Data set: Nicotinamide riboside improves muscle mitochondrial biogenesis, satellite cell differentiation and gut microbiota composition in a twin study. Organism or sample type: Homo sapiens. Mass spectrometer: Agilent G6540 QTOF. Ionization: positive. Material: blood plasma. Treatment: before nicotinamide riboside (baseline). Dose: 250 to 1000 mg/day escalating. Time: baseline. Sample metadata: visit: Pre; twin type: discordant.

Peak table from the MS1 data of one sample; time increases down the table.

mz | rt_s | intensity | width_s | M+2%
631.301 | 31 | 1.2e3 | 2 | -
494.259 | 31 | 1.1e3 | 3 | -
938.461 | 31 | 1.0e3 | 2 | -
840.422 | 32 | 2.1e3 | 3 | -
754.384 | 32 | 1.9e3 | 5 | -
301.119 | 32 | 1.9e3 | 3 | -
882.434 | 32 | 1.8e3 | 4 | -
768.399 | 32 | 1.7e3 | 4 | -
838.411 | 32 | 1.6e3 | 3 | -
766.385 | 32 | 1.6e3 | 4 | -
1070.536 | 32 | 1.6e3 | 3 | -
710.359 | 32 | 1.4e3 | 4 | -
696.347 | 32 | 1.0e3 | 4 | -
285.298 | 32 | 1.0e3 | 8 | -
824.406 | 32 | 8.9e2 | 3 | -
998.496 | 32 | 6.9e2 | 7 | -
796.397 | 32 | 2.1e3 | 5 | -
475.218 | 32 | 2.1e3 | 2 | -
884.448 | 32 | 2.0e3 | 5 | -
968.474 | 32 | 1.8e3 | 3 | -
530.283 | 32 | 1.7e3 | 7 | -
148.112 | 32 | 1.5e3 | 6 | -
896.447 | 32 | 1.4e3 | 3 | -
1200.601 | 32 | 1.3e3 | 3 | -
510.254 | 32 | 1.0e3 | 3 | -
678.333 | 32 | 1.0e3 | 7 | -
425.362 | 32 | 1.0e3 | 6 | -
129.102 | 32 | 9.0e2 | 9 | -
863.430 | 32 | 8.8e2 | 3 | -
1316.649 | 32 | 8.7e2 | 6 | -
243.135 | 32 | 8.1e2 | 6 | -
926.460 | 33 | 1.8e3 | 5 | -
1028.524 | 33 | 1.8e3 | 3 | -
1014.507 | 33 | 1.8e3 | 4 | -
970.483 | 33 | 1.7e3 | 4 | 44
128.107 | 33 | 1.6e3 | 2 | -
143.114 | 33 | 1.3e3 | 2 | -
1026.512 | 33 | 1.2e3 | 3 | -
826.411 | 33 | 1.2e3 | 5 | -
489.234 | 33 | 1.2e3 | 2 | -
1098.537 | 33 | 1.1e3 | 4 | -
1330.663 | 33 | 1.0e3 | 2 | -
1142.559 | 33 | 9.8e2 | 4 | -
956.481 | 33 | 9.5e2 | 4 | -
168.102 | 33 | 8.9e2 | 2 | -
1186.588 | 33 | 8.1e2 | 5 | -
1084.532 | 33 | 7.6e2 | 6 | -
868.427 | 33 | 6.7e2 | 9 | -
109.076 | 33 | 6.4e2 | 4 | -
784.398 | 33 | 5.8e2 | 5 | -
1042.512 | 33 | 5.6e2 | 3 | -
212.144 | 33 | 2.0e3 | 9 | -
1158.585 | 33 | 1.9e3 | 3 | -
483.409 | 33 | 1.7e3 | 9 | -
1056.521 | 33 | 1.4e3 | 6 | -
1144.570 | 33 | 1.4e3 | 4 | -
537.535 | 33 | 1.3e3 | 12 | -
239.081 | 33 | 1.2e3 | 4 | -
1100.549 | 33 | 1.1e3 | 4 | -
854.432 | 33 | 1.1e3 | 4 | -
170.120 | 33 | 1.0e3 | 5 | -
954.467 | 33 | 9.0e2 | 8 | -
1156.573 | 33 | 8.5e2 | 2 | -
869.441 | 33 | 8.5e2 | 5 | -
923.013 | 33 | 7.9e2 | 10 | -
819.409 | 33 | 7.7e2 | 4 | -
732.367 | 33 | 6.1e2 | 4 | -
340.283 | 33 | 5.5e2 | 4 | -
180.103 | 34 | 1.4e3 | 4 | -
202.145 | 34 | 1.3e3 | 3 | -
216.160 | 34 | 8.8e2 | 7 | -
948.476 | 34 | 8.2e2 | 8 | -
468.247 | 34 | 7.3e2 | 6 | -
710.208 | 34 | 7.3e2 | 9 | -
1230.613 | 34 | 6.4e2 | 4 | -
933.463 | 34 | 6.2e2 | 7 | -
365.344 | 34 | 5.7e2 | 7 | -
770.383 | 34 | 4.9e2 | 3 | -
215.176 | 35 | 1.2e3 | 3 | -
356.193 | 35 | 1.2e3 | 3 | -
162.128 | 35 | 1.1e3 | 9 | -
737.364 | 35 | 8.9e2 | 5 | -
537.395 | 35 | 8.9e2 | 5 | -
1116.574 | 35 | 8.2e2 | 2 | -
862.435 | 35 | 7.5e2 | 6 | -
237.234 | 35 | 7.2e2 | 2 | -
251.152 | 35 | 6.1e2 | 6 | -
532.297 | 35 | 2.1e3 | 3 | -
97.065 | 35 | 2.0e3 | 2 | -
559.455 | 35 | 1.0e3 | 4 | -
203.065 | 35 | 9.9e2 | 9 | -
934.478 | 35 | 8.1e2 | 5 | -
242.219 | 35 | 5.5e2 | 7 | -
347.316 | 35 | 4.8e2 | 6 | -
582.249 | 36 | 1.9e3 | 4 | -
139.123 | 36 | 1.4e3 | 12 | -
155.118 | 36 | 1.2e3 | 4 | -
615.246 | 36 | 1.2e3 | 7 | -
451.428 | 36 | 1.1e3 | 4 | -
1085.541 | 36 | 6.0e2 | 4 | -
546.454 | 36 | 5.0e2 | 4 | -
349.139 | 36 | 2.1e3 | 2 | -
316.321 | 36 | 1.2e3 | 4 | -
239.150 | 36 | 1.0e3 | 6 | -
351.330 | 36 | 7.0e2 | 8 | -
999.503 | 36 | 6.9e2 | 6 | -
337.145 | 36 | 6.3e2 | 2 | -
182.191 | 37 | 1.9e3 | 3 | -
188.129 | 37 | 1.4e3 | 4 | -
282.279 | 37 | 1.1e3 | 7 | -
223.119 | 37 | 9.7e2 | 5 | -
213.197 | 37 | 7.1e2 | 6 | -
436.220 | 37 | 6.8e2 | 3 | -
195.185 | 37 | 6.1e2 | 4 | -
358.094 | 37 | 6.0e2 | 7 | -
905.453 | 37 | 5.1e2 | 6 | -
372.222 | 38 | 1.8e3 | 4 | -
434.207 | 38 | 1.4e3 | 4 | -
599.253 | 38 | 9.3e2 | 8 | -
229.196 | 38 | 8.9e2 | 3 | -
647.236 | 38 | 8.4e2 | 5 | -
143.118 | 38 | 7.9e2 | 5 | -
182.153 | 38 | 7.8e2 | 4 | -
312.157 | 38 | 7.8e2 | 3 | -
309.299 | 38 | 7.5e2 | 2 | -
665.461 | 38 | 7.4e2 | 3 | -
300.204 | 38 | 5.7e2 | 4 | -
216.196 | 38 | 4.8e2 | 4 | -
587.277 | 38 | 2.0e3 | 2 | -
122.054 | 38 | 7.8e2 | 3 | -
157.133 | 38 | 7.1e2 | 7 | -
707.491 | 38 | 6.5e2 | 6 | -
708.499 | 38 | 6.0e2 | 2 | -
702.535 | 38 | 5.5e2 | 7 | -
178.160 | 39 | 1.9e3 | 2 | -
870.633 | 39 | 1.9e3 | 3 | -
169.097 | 39 | 1.8e3 | 2 | -
172.133 | 39 | 1.2e3 | 2 | -
589.302 | 39 | 6.5e2 | 2 | -
1402.680 | 39 | 5.3e2 | 6 | -
226.216 | 40 | 1.3e3 | 2 | -
1065.534 | 40 | 6.1e2 | 4 | -
1129.563 | 40 | 5.8e2 | 3 | -
164.142 | 40 | 5.4e2 | 4 | -
166.063 | 41 | 1.3e3 | 4 | -
496.340 | 41 | 6.0e2 | 10 | -
759.432 | 42 | 2.0e3 | 4 | -
1582.168 | 42 | 1.5e3 | 5 | -
386.326 | 43 | 1.2e3 | 4 | -
690.543 | 43 | 1.2e3 | 3 | -
133.085 | 43 | 9.1e2 | 3 | -
89.059 | 43 | 8.6e2 | 7 | -
520.332 | 43 | 7.5e2 | 4 | -
1482.093 | 44 | 2.2e3 | 2 | 68
1390.836 | 44 | 1.8e3 | 2 | -
826.594 | 44 | 1.8e3 | 4 | -
738.543 | 44 | 1.7e3 | 2 | -
213.100 | 44 | 8.4e2 | 9 | -
825.649 | 44 | 4.8e2 | 7 | -
172.134 | 44 | 2.1e3 | 2 | -
824.567 | 44 | 1.7e3 | 4 | -
356.192 | 44 | 1.2e3 | 4 | -
791.621 | 44 | 8.7e2 | 5 | -
599.389 | 44 | 8.0e2 | 2 | -
821.528 | 44 | 7.9e2 | 9 | -
182.154 | 44 | 6.3e2 | 4 | -
1501.112 | 44 | 4.2e2 | 4 | -
1526.120 | 45 | 1.7e3 | 2 | -
148.112 | 45 | 7.5e2 | 5 | -
206.139 | 45 | 7.1e2 | 4 | -
170.154 | 45 | 6.9e2 | 9 | -
262.254 | 45 | 6.2e2 | 12 | -
385.304 | 45 | 5.8e2 | 7 | -
817.610 | 45 | 5.7e2 | 3 | -
836.547 | 45 | 5.0e2 | 6 | -
601.471 | 45 | 4.4e2 | 46 | -
123.116 | 46 | 1.8e3 | 2 | -
700.527 | 46 | 1.8e3 | 2 | -
412.305 | 46 | 1.6e3 | 2 | -
1523.090 | 46 | 1.5e3 | 2 | -
425.364 | 46 | 1.2e3 | 8 | -
1498.088 | 46 | 8.5e2 | 4 | -
282.279 | 46 | 7.7e2 | 18 | -
351.329 | 46 | 7.4e2 | 7 | -
644.495 | 46 | 5.5e2 | 9 | -
372.274 | 46 | 8.7e2 | 6 | -
150.127 | 46 | 8.1e2 | 7 | -
541.448 | 46 | 7.4e2 | 17 | -
153.138 | 46 | 7.3e2 | 5 | -
665.460 | 46 | 7.0e2 | 10 | -
1503.123 | 46 | 4.6e2 | 4 | -
820.525 | 47 | 1.3e3 | 9 | -
139.050 | 47 | 1.0e3 | 3 | -
844.525 | 47 | 7.1e2 | 9 | -
829.554 | 47 | 4.1e2 | 9 | -
244.191 | 47 | 2.1e3 | 19 | -
341.257 | 47 | 1.0e3 | 3 | -
272.258 | 47 | 9.4e2 | 6 | -
164.074 | 47 | 7.8e2 | 2 | -
440.382 | 47 | 6.7e2 | 11 | -
193.143 | 47 | 5.4e2 | 16 | -
178.160 | 47 | 5.0e2 | 7 | -
332.260 | 48 | 1.8e3 | 2 | -
515.412 | 48 | 1.7e3 | 13 | -
198.158 | 48 | 7.9e2 | 10 | -
123.098 | 48 | 7.1e2 | 10 | -
186.185 | 48 | 6.0e2 | 3 | -
585.476 | 48 | 6.0e2 | 21 | -
300.202 | 48 | 5.6e2 | 6 | -
230.177 | 48 | 5.6e2 | 9 | -
532.439 | 49 | 1.3e3 | 13 | -
391.343 | 49 | 7.0e2 | 27 | -
381.340 | 49 | 6.7e2 | 13 | -
125.090 | 49 | 5.3e2 | 5 | -
227.171 | 49 | 1.3e3 | 4 | -
243.287 | 49 | 9.5e2 | 14 | -
378.326 | 49 | 9.3e2 | 6 | -
266.221 | 49 | 8.4e2 | 8 | -
58.064 | 49 | 7.0e2 | 3 | -
700.524 | 49 | 6.9e2 | 4 | -
127.087 | 49 | 6.2e2 | 4 | -
846.541 | 49 | 4.2e2 | 5 | -
181.168 | 49 | 4.1e2 | 4 | -
537.535 | 50 | 1.5e3 | 7 | -
86.060 | 50 | 1.5e3 | 2 | -
336.318 | 50 | 1.2e3 | 7 | -
386.290 | 50 | 1.0e3 | 4 | -
128.072 | 50 | 8.1e2 | 6 | -
237.232 | 50 | 6.4e2 | 15 | -
470.387 | 50 | 5.2e2 | 5 | -
251.184 | 50 | 4.6e2 | 7 | -
680.514 | 50 | 4.5e2 | 17 | -
848.556 | 50 | 4.5e2 | 5 | -
682.365 | 51 | 2.1e3 | 4 | -
338.233 | 51 | 2.0e3 | 4 | -
105.954 | 51 | 1.9e3 | 14 | -
199.126 | 51 | 9.1e2 | 6 | -
200.164 | 51 | 6.5e2 | 16 | -
175.097 | 51 | 6.5e2 | 9 | -
210.160 | 51 | 6.2e2 | 16 | -
244.263 | 51 | 5.9e2 | 5 | -
337.327 | 51 | 5.8e2 | 6 | -
227.174 | 51 | 1.9e3 | 5 | -
249.134 | 51 | 1.4e3 | 2 | -
285.298 | 51 | 1.1e3 | 16 | -
229.196 | 51 | 7.6e2 | 9 | -
634.257 | 51 | 7.2e2 | 4 | -
466.356 | 51 | 6.3e2 | 4 | -
234.222 | 51 | 4.9e2 | 12 | -
369.347 | 51 | 4.7e2 | 7 | -
223.118 | 52 | 2.2e3 | 4 | -
172.133 | 52 | 1.9e3 | 4 | -
312.326 | 52 | 1.2e3 | 19 | -
633.255 | 52 | 9.8e2 | 5 | -
240.147 | 52 | 7.1e2 | 4 | -
195.186 | 52 | 5.7e2 | 12 | -
213.196 | 52 | 5.6e2 | 9 | -
498.399 | 52 | 4.3e2 | 10 | -
138.092 | 52 | 1.8e3 | 4 | -
716.525 | 52 | 1.4e3 | 3 | -
181.133 | 52 | 8.4e2 | 21 | -
490.353 | 52 | 7.1e2 | 4 | -
243.207 | 52 | 7.0e2 | 16 | -
538.539 | 52 | 5.9e2 | 12 | -
399.357 | 52 | 5.8e2 | 4 | -
309.297 | 52 | 5.2e2 | 23 | -
224.130 | 52 | 4.8e2 | 9 | -
496.421 | 53 | 2.3e3 | 33 | -
116.070 | 53 | 1.8e3 | 4 | -
384.347 | 53 | 1.5e3 | 19 | -
444.368 | 53 | 1.2e3 | 4 | -
195.148 | 53 | 8.9e2 | 6 | -
366.371 | 53 | 7.8e2 | 3 | -
565.566 | 53 | 7.1e2 | 19 | -
458.347 | 53 | 6.6e2 | 6 | -
155.117 | 53 | 6.3e2 | 14 | -
354.335 | 53 | 5.6e2 | 9 | -
142.096 | 53 | 5.6e2 | 9 | -
182.153 | 53 | 5.4e2 | 5 | -
59.060 | 53 | 5.2e2 | 7 | -
304.226 | 54 | 1.6e3 | 3 | -
356.245 | 54 | 1.2e3 | 7 | -
391.284 | 54 | 1.1e3 | 7 | -
226.180 | 54 | 1.1e3 | 17 | -
453.397 | 54 | 8.6e2 | 18 | -
242.222 | 54 | 8.3e2 | 13 | -
644.490 | 54 | 7.0e2 | 5 | -
287.235 | 54 | 6.4e2 | 4 | -
239.080 | 54 | 5.2e2 | 9 | -
688.522 | 54 | 4.6e2 | 18 | -
835.662 | 54 | 1.1e3 | 6 | -
96.044 | 54 | 9.6e2 | 3 | -
299.139 | 54 | 6.4e2 | 5 | -
422.345 | 54 | 5.4e2 | 12 | -
283.177 | 54 | 4.7e2 | 11 | -
136.050 | 54 | 4.7e2 | 5 | -
319.131 | 54 | 4.2e2 | 6 | -
833.650 | 55 | 1.7e3 | 6 | -
456.331 | 55 | 1.7e3 | 2 | -
371.327 | 55 | 1.5e3 | 4 | -
435.233 | 55 | 1.3e3 | 5 | -
243.134 | 55 | 1.0e3 | 7 | -
828.700 | 55 | 8.0e2 | 6 | -
364.307 | 55 | 5.4e2 | 7 | -
851.636 | 55 | 4.4e2 | 4 | -
803.605 | 55 | 2.1e3 | 5 | -
139.123 | 55 | 2.0e3 | 6 | -
129.102 | 55 | 1.3e3 | 7 | -
738.354 | 55 | 1.3e3 | 4 | -
301.216 | 55 | 1.1e3 | 4 | -
791.591 | 55 | 7.0e2 | 4 | -
755.362 | 55 | 6.5e2 | 4 | -
470.288 | 55 | 6.3e2 | 3 | -
321.218 | 55 | 6.2e2 | 3 | -
831.632 | 55 | 5.2e2 | 4 | -
371.324 | 56 | 1.2e3 | 4 | -
213.124 | 56 | 1.2e3 | 4 | -
337.143 | 56 | 1.1e3 | 12 | -
145.098 | 56 | 9.8e2 | 2 | -
199.130 | 56 | 8.3e2 | 9 | -
90.935 | 56 | 7.5e2 | 7 | -
778.593 | 56 | 7.4e2 | 8 | -
454.364 | 56 | 6.5e2 | 8 | -
171.150 | 56 | 5.6e2 | 16 | -
793.599 | 56 | 5.3e2 | 5 | -
301.120 | 56 | 5.2e2 | 7 | -
251.128 | 56 | 4.6e2 | 2 | -
172.097 | 56 | 4.4e2 | 6 | -
826.686 | 56 | 3.7e2 | 4 | -
771.634 | 57 | 1.9e3 | 6 | -
779.603 | 57 | 1.5e3 | 6 | -
773.647 | 57 | 1.3e3 | 6 | -
827.693 | 57 | 1.3e3 | 6 | -
490.228 | 57 | 8.6e2 | 4 | -
628.500 | 57 | 7.5e2 | 21 | -
229.200 | 57 | 7.0e2 | 7 | -
257.222 | 57 | 6.9e2 | 13 | -
454.372 | 57 | 5.2e2 | 6 | -
224.176 | 57 | 5.1e2 | 7 | -
311.130 | 57 | 3.9e2 | 2 | -
326.198 | 57 | 1.4e3 | 3 | -
428.337 | 57 | 1.0e3 | 18 | -
364.142 | 57 | 6.5e2 | 7 | -
710.206 | 57 | 6.1e2 | 16 | -
849.626 | 57 | 6.0e2 | 5 | -
237.230 | 57 | 4.7e2 | 3 | -
823.624 | 57 | 3.7e2 | 6 | -
678.562 | 58 | 9.7e2 | 4 | -
451.166 | 58 | 7.6e2 | 4 | -
145.985 | 58 | 7.6e2 | 14 | -
206.081 | 58 | 5.6e2 | 2 | -
672.527 | 58 | 5.4e2 | 6 | -
790.581 | 58 | 4.4e2 | 5 | -
412.307 | 58 | 1.9e3 | 3 | -
364.341 | 58 | 1.6e3 | 20 | -
336.320 | 58 | 1.4e3 | 17 | -
114.055 | 58 | 1.3e3 | 10 | -
266.222 | 58 | 7.6e2 | 9 | -
358.093 | 58 | 5.8e2 | 9 | -
214.182 | 58 | 5.5e2 | 6 | -
346.133 | 58 | 4.9e2 | 16 | -
230.175 | 58 | 3.9e2 | 6 | -
251.185 | 58 | 3.8e2 | 31 | -
856.458 | 58 | 3.7e2 | 2 | -
241.093 | 59 | 2.3e3 | 3 | -
743.603 | 59 | 2.3e3 | 6 | -
753.588 | 59 | 1.8e3 | 5 | -
212.142 | 59 | 1.1e3 | 6 | -
767.556 | 59 | 9.0e2 | 5 | -
795.616 | 59 | 8.4e2 | 4 | -
363.311 | 59 | 8.2e2 | 17 | -
234.222 | 59 | 5.9e2 | 5 | -
797.583 | 59 | 4.9e2 | 5 | -
213.144 | 59 | 4.4e2 | 6 | -
213.194 | 59 | 4.3e2 | 7 | -
745.619 | 60 | 2.0e3 | 4 | -
664.457 | 60 | 1.3e3 | 21 | -
331.237 | 60 | 1.1e3 | 4 | -
109.076 | 60 | 8.3e2 | 16 | -
854.452 | 60 | 6.1e2 | 2 | -
713.556 | 60 | 4.7e2 | 6 | -
116.070 | 60 | 1.6e3 | 2 | -
173.165 | 60 | 1.1e3 | 3 | -
311.314 | 60 | 9.9e2 | 36 | -
100.112 | 60 | 7.4e2 | 6 | -
289.292 | 60 | 4.7e2 | 14 | -
223.216 | 60 | 4.0e2 | 5 | -
723.541 | 61 | 1.8e3 | 7 | -
527.434 | 61 | 1.4e3 | 47 | -
377.326 | 61 | 1.4e3 | 43 | -
245.095 | 61 | 8.7e2 | 2 | -
308.184 | 61 | 7.5e2 | 4 | -
300.208 | 61 | 5.2e2 | 2 | -
251.154 | 61 | 4.5e2 | 15 | -
262.251 | 61 | 4.3e2 | 7 | -
125.000 | 62 | 8.3e2 | 7 | -
790.451 | 62 | 5.0e2 | 8 | -
237.230 | 62 | 3.8e2 | 12 | -
274.201 | 62 | 2.0e3 | 5 | -
1432.154 | 62 | 1.2e3 | 4 | 61
